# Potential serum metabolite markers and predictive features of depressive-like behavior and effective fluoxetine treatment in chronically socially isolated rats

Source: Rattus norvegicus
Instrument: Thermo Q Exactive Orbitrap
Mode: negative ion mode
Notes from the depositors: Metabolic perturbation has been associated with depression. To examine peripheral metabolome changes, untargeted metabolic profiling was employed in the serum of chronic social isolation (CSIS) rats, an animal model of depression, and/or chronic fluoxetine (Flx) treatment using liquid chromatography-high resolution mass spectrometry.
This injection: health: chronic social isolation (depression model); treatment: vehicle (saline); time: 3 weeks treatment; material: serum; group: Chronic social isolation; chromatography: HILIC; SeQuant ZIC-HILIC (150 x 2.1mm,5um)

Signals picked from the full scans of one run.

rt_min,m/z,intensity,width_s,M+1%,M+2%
18.14,89.0336,3.4e4,27,-,-
18.25,89.0472,5.8e4,57,-,-
18.36,203.0055,7.8e3,46,-,-
18.41,75.0090,3.8e5,36,-,-
18.41,101.0254,2.0e5,16,-,-
18.41,337.0128,1.1e4,103,-,-
18.41,163.0744,7.5e3,20,-,-
18.47,75.0090,3.8e5,33,-,-
18.47,129.0570,2.9e5,23,-,-
18.47,118.9054,2.4e5,43,-,-
18.47,86.0002,1.3e5,23,-,-
18.47,83.0255,8.0e4,533,-,-
18.47,159.8705,2.2e4,53,-,-
18.47,127.0047,8.3e3,36,-,-
18.47,161.0230,7.4e3,176,-,-
18.52,61.9882,5.0e5,13,-,-
18.52,116.9085,2.5e5,26,-,-
18.52,122.0261,1.2e5,446,-,-
18.52,452.9225,9.8e3,129,-,-
18.58,129.0206,2.3e4,17,-,-
18.58,238.9319,1.2e4,109,-,-
18.58,87.0207,9.1e3,60,-,-
18.63,120.9025,7.7e4,90,-,-
18.63,89.0042,3.2e4,23,-,-
18.63,112.9913,1.8e4,53,-,-
18.63,118.0312,8.2e3,113,-,-
18.63,185.8665,7.2e3,43,-,-
18.69,160.8430,4.0e5,36,-,-
18.74,172.8311,8.2e3,36,-,-
18.80,324.9238,1.9e4,113,-,-
18.80,172.0989,8.0e3,116,-,-
18.86,132.8691,5.3e5,113,-,-
18.86,61.9883,4.7e5,86,-,-
18.86,88.0412,7.9e3,40,-,-
18.86,153.0316,7.9e3,136,-,-
18.86,118.0173,7.4e3,99,-,-
18.91,160.8430,3.9e5,17,-,-
18.91,162.8401,3.8e5,53,-,-
18.91,89.0148,4.9e4,20,-,-
18.91,89.0331,2.9e4,23,-,-
18.91,158.8477,2.7e4,53,-,-
18.91,92.0334,2.3e4,30,-,-
18.91,129.0206,2.1e4,33,-,-
18.91,139.0161,8.3e3,232,-,-
18.91,215.0104,7.7e3,126,-,-
18.97,116.9085,2.9e5,23,-,-
18.97,118.9054,2.7e5,70,-,-
18.97,89.0223,2.5e5,53,-,-
18.97,120.9025,8.7e4,60,-,-
18.97,160.8979,4.5e4,458,-,-
18.97,162.8950,4.3e4,113,-,-
18.97,170.9452,1.4e4,202,-,-
18.97,194.1040,1.1e4,245,-,-
18.97,103.9212,7.7e3,37,-,-
19.02,112.9835,1.5e4,23,-,-
19.02,197.0229,9.3e3,162,-,-
19.08,129.0570,3.1e5,30,-,-
19.08,112.9838,1.9e4,36,-,-
19.08,77.0154,1.2e4,20,-,-
19.08,186.9237,9.2e3,182,-,-
19.08,262.9896,7.1e3,20,-,-
19.19,75.0090,3.8e5,40,-,-
19.19,89.0156,4.7e4,17,-,-
19.19,186.8924,9.0e3,50,-,-
19.19,110.0010,7.2e3,23,-,-
19.24,232.9756,2.0e4,86,-,-
19.24,240.9468,9.7e3,86,-,-
19.30,89.0474,6.3e4,73,-,-
19.30,89.0019,5.4e4,13,-,-
19.30,68.9958,2.2e4,515,-,-
19.30,89.0076,1.3e4,93,-,-
19.30,89.0372,1.1e4,33,-,-
19.35,128.9343,4.1e5,481,-,-
19.35,160.8430,3.1e5,23,-,-
19.35,91.0293,2.1e5,83,-,-
19.35,86.0002,1.2e5,36,-,-
19.35,130.9312,7.2e4,649,-,-
19.35,117.9300,2.6e4,540,-,-
19.35,144.9929,8.8e3,272,-,-
19.35,118.0061,8.4e3,40,-,-
19.41,89.0032,6.5e4,36,-,-
19.41,89.0424,1.5e4,46,-,-
19.41,303.2327,7.3e3,222,-,-
19.46,224.0781,1.0e4,20,-,-
19.46,148.0450,8.4e3,66,-,-
19.46,159.0309,7.1e3,172,-,-
19.52,132.8691,4.7e5,30,-,-
19.52,326.9033,1.5e4,106,-,-
19.52,300.9627,1.2e4,103,-,-
19.52,103.9531,1.0e4,322,-,-
19.52,368.9500,8.0e3,143,-,-
19.52,251.0772,7.4e3,66,-,-
19.52,127.0048,7.2e3,222,-,-
19.57,75.0090,3.7e5,33,-,-
19.57,180.9183,3.5e4,505,-,-
19.57,84.9436,2.0e4,212,-,-
19.57,182.8973,1.2e4,86,-,-
19.57,121.0421,1.1e4,176,-,-
19.63,321.8720,7.5e3,36,-,-
19.68,89.0224,2.6e5,26,-,-
19.68,123.9477,2.0e4,402,-,-
19.68,94.9815,1.1e4,219,-,-
19.74,89.0140,2.4e4,63,-,-
19.74,234.9549,1.5e4,96,-,-
19.74,346.9683,7.8e3,50,-,-
19.74,386.8410,7.8e3,89,-,-
19.74,199.0232,7.6e3,60,-,-
19.85,160.8430,3.7e5,36,-,-
19.85,116.9085,2.7e5,46,-,-
19.85,118.9054,2.6e5,50,-,-
19.85,89.0478,4.8e4,30,-,-
19.90,162.8401,3.7e5,60,-,-
19.90,178.9212,1.1e5,472,-,-
19.90,214.8977,4.4e4,355,-,-
19.90,145.0882,1.6e4,199,-,-
19.90,88.0412,8.7e3,99,-,-
19.90,186.0237,8.5e3,93,-,-
19.90,118.0061,7.6e3,20,-,-
19.96,157.0879,1.3e4,119,-,-
19.96,235.9727,1.3e4,56,-,-
20.01,116.9085,2.2e5,20,-,-
20.01,89.0039,3.8e4,16,-,-
20.01,174.9479,1.9e4,23,-,-
20.01,77.0156,1.4e4,30,-,-
20.07,75.0090,3.5e5,17,-,-
20.07,218.9827,2.4e5,46,5,-
20.07,126.8823,8.6e4,149,-,-
20.07,128.8794,6.4e4,80,-,-
20.07,164.9282,5.0e4,43,-,-
20.07,176.9611,4.9e4,37,-,-
20.07,348.9402,3.7e4,30,-,-
20.07,89.0165,3.2e4,53,-,-
20.07,263.0084,3.2e4,56,-,-
20.07,174.9640,2.4e4,20,-,-
20.07,318.9070,1.9e4,43,-,-
20.07,130.9668,1.8e4,50,-,-
20.07,310.9308,1.6e4,53,-,-
20.07,166.9252,1.6e4,43,-,-
20.07,388.8741,1.1e4,43,-,-
20.07,232.9982,1.0e4,23,-,-
20.07,172.9776,8.0e3,40,-,-
20.12,146.9624,3.8e5,40,-,-
20.12,175.9603,1.4e5,40,-,-
20.12,304.9140,9.4e4,27,8,13
20.12,178.9499,9.2e4,40,-,-
20.12,118.9675,9.1e4,36,-,-
20.12,188.9725,7.8e4,40,-,-
20.12,242.9436,7.1e4,46,-,-
20.12,170.8718,6.9e4,86,-,-
20.12,320.8863,5.0e4,43,-,-
20.12,191.9471,3.0e4,43,-,-
20.12,174.9648,2.9e4,36,-,-
20.12,174.9492,2.9e4,43,-,-
20.12,89.0343,2.8e4,70,-,-
20.12,372.9014,2.4e4,27,-,-
20.12,208.9541,1.9e4,70,-,-
20.12,392.9664,1.5e4,46,-,-
20.12,130.8763,1.3e4,73,-,-
20.12,221.9929,1.2e4,53,-,-
20.12,460.9538,1.1e4,30,-,-
20.12,484.9148,1.1e4,30,-,-
20.12,318.9294,1.1e4,27,-,-
20.12,478.8979,1.0e4,23,-,-
20.12,127.8715,9.1e3,27,-,-
20.12,174.8658,9.1e3,169,-,-
20.12,434.8718,8.8e3,16,-,-
20.12,182.9468,8.0e3,33,-,-
20.12,504.9796,7.3e3,20,-,-
20.18,86.0002,1.4e5,23,-,-
20.18,89.0358,2.8e4,17,-,-
20.18,176.9530,2.6e4,33,-,-
20.18,193.8778,9.2e3,100,-,-
20.18,440.8885,9.1e3,33,-,-
20.18,165.0566,7.8e3,80,-,-
20.23,61.9883,4.4e5,46,-,-
20.23,90.0195,6.5e4,530,-,-
20.23,416.9277,1.8e4,40,-,-
20.23,178.8433,7.3e3,133,-,-
20.29,172.8686,4.9e4,100,-,-
20.29,330.9959,2.1e4,70,-,-
20.29,216.9671,8.3e3,56,-,-
20.34,150.9551,9.6e3,40,-,-
20.34,224.9264,8.2e3,50,-,-
20.40,286.9697,4.5e4,66,-,-
20.40,129.0206,2.2e4,30,-,-
20.40,354.9572,1.8e4,83,-,-
20.40,386.8943,1.2e4,53,-,-
20.40,144.0410,7.3e3,335,-,-
20.46,61.9883,4.1e5,13,-,-
20.46,116.9085,2.3e5,43,-,-
20.46,86.0002,1.1e5,17,-,-
20.46,120.9025,6.4e4,27,-,-
20.46,89.0345,4.2e4,60,-,-
20.51,89.0027,5.7e4,37,-,-
20.57,75.0090,3.6e5,23,-,-
20.57,158.0833,3.0e4,576,-,-
20.62,89.0471,6.2e4,17,-,-
20.62,206.9732,1.7e4,299,-,-
20.62,398.9831,1.3e4,46,-,-
20.62,233.1549,9.1e3,106,-,-
20.73,160.8430,4.7e5,27,-,-
20.73,146.9399,2.9e5,13,-,-
20.79,162.8401,4.2e5,53,-,-
20.79,86.0002,1.4e5,23,-,-
20.79,120.9025,8.3e4,43,-,-
20.79,89.0473,6.1e4,47,-,-
20.79,88.9889,1.0e4,139,-,-
20.79,80.9172,9.9e3,358,-,-
20.90,75.0090,3.4e5,30,-,-
20.90,77.0156,1.5e4,17,-,-
20.90,121.0057,7.1e3,73,-,-
20.95,61.9882,4.4e5,30,-,-
20.95,127.9406,1.8e4,322,-,-
21.01,145.0518,4.6e4,266,-,-
21.01,88.9889,9.5e3,93,-,-
21.01,185.0131,9.0e3,43,-,-
21.07,162.8401,4.3e5,47,-,-
21.07,92.9756,1.2e5,447,-,-
21.07,89.0341,3.6e4,20,-,-
21.07,111.0464,7.6e3,63,-,-
21.12,126.0209,3.4e4,33,-,-
21.12,115.0162,2.7e4,537,-,-
21.12,129.0206,2.0e4,63,-,-
21.12,77.0156,1.3e4,23,-,-
21.12,112.0055,1.1e4,186,-,-
21.12,141.9136,8.7e3,242,-,-
21.12,338.8590,7.5e3,40,-,-
21.12,128.9363,7.0e3,20,-,-
21.18,89.0226,2.5e5,83,-,-
21.18,113.9846,2.1e4,23,-,-
21.18,122.8996,1.2e4,146,-,-
21.18,147.9431,9.9e3,332,-,-
21.18,154.9485,7.1e3,50,-,-
21.29,116.9086,2.0e5,40,-,-
21.29,89.0365,3.1e4,27,-,-
21.34,144.9245,9.7e3,173,-,-
21.45,89.0474,5.6e4,23,-,-
21.45,94.0395,1.2e4,648,-,-
21.45,123.0101,7.2e3,206,-,-
21.51,61.9883,4.8e5,40,-,-
21.51,75.0090,3.8e5,27,-,-
21.51,129.0571,3.0e5,202,-,-
21.51,86.0002,1.5e5,40,-,-
21.51,197.9638,5.3e4,415,-,-
21.51,138.8614,2.8e4,309,-,-
21.51,316.9478,2.5e4,113,-,-
21.51,199.0271,1.0e4,70,-,-
21.51,123.0294,9.8e3,508,-,-
21.51,100.9545,8.2e3,153,-,-
21.51,262.9895,7.4e3,43,-,-
21.51,152.0364,7.0e3,206,-,-
21.56,89.0340,4.4e4,66,-,-
21.56,112.9829,1.6e4,133,-,-
21.56,148.9922,9.1e3,176,-,-
21.67,89.0478,5.0e4,13,-,-
21.67,89.0376,1.3e4,37,-,-
21.73,86.0002,1.3e5,13,-,-
21.73,121.0308,1.3e5,596,-,-
21.73,89.0029,5.7e4,33,-,-
21.79,75.0090,3.7e5,20,-,-
21.79,118.9054,2.5e5,10,-,-
21.79,198.0237,6.7e4,753,-,-
21.79,84.9912,5.7e4,341,-,-
21.79,149.0254,2.1e4,77,-,-
21.79,112.9910,1.7e4,66,-,-
21.79,221.0127,1.1e4,46,-,-
21.84,160.8430,4.8e5,23,-,-
21.84,162.8401,4.5e5,23,-,-
21.84,248.9606,4.1e4,223,-,-
21.84,187.0428,2.7e4,139,-,-
21.84,204.9447,2.6e4,421,-,-
21.84,384.9353,1.4e4,27,-,-
21.84,173.9634,9.3e3,143,-,-
21.84,159.9803,8.2e3,282,-,-
21.84,94.9815,7.9e3,100,-,-
21.84,172.0989,7.2e3,46,-,-
21.89,89.0342,4.5e4,17,-,-
21.89,190.9505,7.3e3,27,-,-
22.01,112.9909,1.6e4,46,-,-
22.01,154.9485,8.3e3,40,-,-
22.01,282.9578,8.2e3,156,-,-
22.06,89.0034,4.7e4,27,-,-
22.06,256.9368,1.4e4,183,-,-
22.06,77.0156,1.3e4,20,-,-
22.06,229.9527,1.2e4,229,-,-
22.06,154.0633,1.0e4,53,-,-
22.06,162.0207,8.4e3,96,-,-
22.12,89.0475,6.1e4,40,-,-
22.12,108.0468,7.6e3,46,-,-
22.12,248.8872,7.2e3,153,-,-
22.12,154.9973,7.0e3,166,-,-
22.17,118.9054,2.3e5,50,-,-
22.17,94.0056,1.1e4,63,-,-
22.17,103.9212,9.5e3,136,-,-
22.23,82.9465,3.0e4,514,-,-
22.28,102.0289,7.2e3,40,-,-
22.34,162.8402,5.0e5,33,-,-
22.34,122.0261,1.2e5,482,-,-
22.34,121.0308,1.2e5,57,-,-
22.34,120.9025,8.3e4,120,-,-
22.34,89.0161,3.1e4,86,-,-
22.34,176.9259,9.8e3,66,-,-
22.34,405.0000,7.6e3,63,-,-
22.39,173.1052,7.5e3,60,-,-
22.45,61.9883,4.6e5,60,-,-
22.50,89.0472,5.0e4,20,-,-
22.50,392.9114,7.4e3,90,-,-
22.50,470.8541,7.3e3,146,-,-
22.50,197.0227,7.3e3,40,-,-
22.50,164.0364,7.2e3,189,-,-
22.56,77.0157,1.4e4,37,-,-
22.56,165.0566,8.3e3,106,-,-
22.61,86.0002,1.2e5,23,-,-
22.61,324.9240,1.8e4,203,-,-
22.61,129.0207,1.7e4,43,-,-
22.61,360.9741,1.1e4,153,-,-
22.73,247.8718,7.2e3,90,-,-
22.78,126.9372,5.9e5,186,-,-
22.78,129.0571,3.1e5,43,-,-
22.78,91.0293,2.0e5,130,-,-
22.78,102.9499,1.1e5,544,-,-
22.78,90.0195,6.6e4,381,-,-
22.78,158.8478,4.0e4,163,-,-
22.78,258.9157,2.9e4,336,-,-
22.78,136.9110,1.4e4,103,-,-
22.78,129.9609,8.5e3,252,-,-
22.78,118.0312,8.0e3,57,-,-
22.78,196.9217,7.4e3,60,-,-
22.84,89.0019,4.5e4,27,-,-
22.84,89.0165,3.5e4,60,-,-
22.84,129.0401,8.3e3,139,-,-
22.84,187.0088,7.2e3,17,-,-
22.89,118.9054,2.5e5,53,-,-
22.89,89.0353,2.8e4,20,-,-
22.89,112.9897,2.7e4,10,-,-
22.95,92.9756,1.3e5,361,-,-
22.95,89.0416,1.2e4,30,-,-
23.01,75.0090,3.8e5,70,-,-
23.01,116.9085,2.6e5,123,-,-
23.01,145.0518,4.2e4,67,-,-
23.01,216.8945,2.7e4,355,-,-
23.01,203.9372,2.5e4,626,-,-
23.01,232.9756,1.6e4,193,-,-
23.01,185.8665,8.6e3,133,-,-
23.06,160.8431,5.3e5,70,-,-
23.06,178.9784,2.0e4,438,-,-
23.06,185.0828,7.0e3,63,-,-
23.12,61.9882,4.6e5,33,-,-
23.12,112.9912,1.6e4,30,-,-
23.12,158.0162,9.6e3,160,-,-
23.12,123.0214,7.9e3,140,-,-
23.17,452.9226,1.0e4,93,-,-
23.17,133.0519,7.1e3,190,-,-
23.23,89.0474,5.8e4,73,-,-
23.34,162.8402,5.8e5,83,-,-
23.34,89.0478,4.4e4,33,-,-
23.34,89.0151,3.7e4,30,-,-
23.34,130.8763,9.6e3,163,-,-
23.34,180.9246,7.1e3,86,-,-
23.39,112.9838,2.0e4,17,-,-
23.39,166.8341,1.9e4,129,-,-
23.39,129.0206,1.7e4,63,-,-
23.39,77.0156,1.5e4,17,-,-
23.39,241.9165,1.3e4,146,-,-
23.39,159.1037,1.2e4,186,-,-
23.39,245.8746,8.5e3,133,-,-
23.39,346.9682,7.7e3,373,-,-
23.45,134.8663,4.2e5,525,-,-
23.45,129.0571,2.9e5,23,-,-
23.45,136.8644,1.8e5,528,-,-
23.45,86.0002,1.4e5,56,-,-
23.45,121.0308,1.3e5,40,9,-
23.45,120.9025,8.3e4,120,-,-
23.45,84.9912,5.2e4,143,-,-
23.45,127.0162,5.1e4,933,-,-
23.45,90.9341,1.2e4,173,-,-
23.45,88.9887,8.6e3,80,-,-
23.45,197.0229,7.1e3,26,-,-
23.50,118.9054,2.5e5,63,-,-
23.50,89.0342,3.6e4,60,-,-
23.50,116.0447,7.0e3,56,-,-
23.56,292.9867,1.8e4,203,-,-
23.56,269.0255,1.2e4,123,-,-
23.56,215.0105,7.7e3,139,-,-
23.61,136.0416,1.5e4,428,-,-
23.61,164.8919,1.4e4,282,-,-
23.61,141.9137,7.7e3,103,-,-
23.61,115.0050,7.2e3,86,-,-
23.67,101.0255,1.0e5,254,-,-
23.67,134.8710,7.7e3,63,-,-
23.89,129.0571,2.9e5,33,-,-
23.89,89.0223,2.4e5,66,-,-
23.94,61.9883,4.2e5,17,-,-
23.94,145.0518,4.5e4,183,-,-
23.94,77.0156,1.6e4,40,-,-
23.94,118.0313,8.6e3,40,-,-
23.94,202.0423,7.9e3,56,-,-
23.94,229.9374,7.3e3,106,-,-
24.00,75.0090,3.4e5,20,-,-
24.00,89.0028,5.7e4,37,-,-
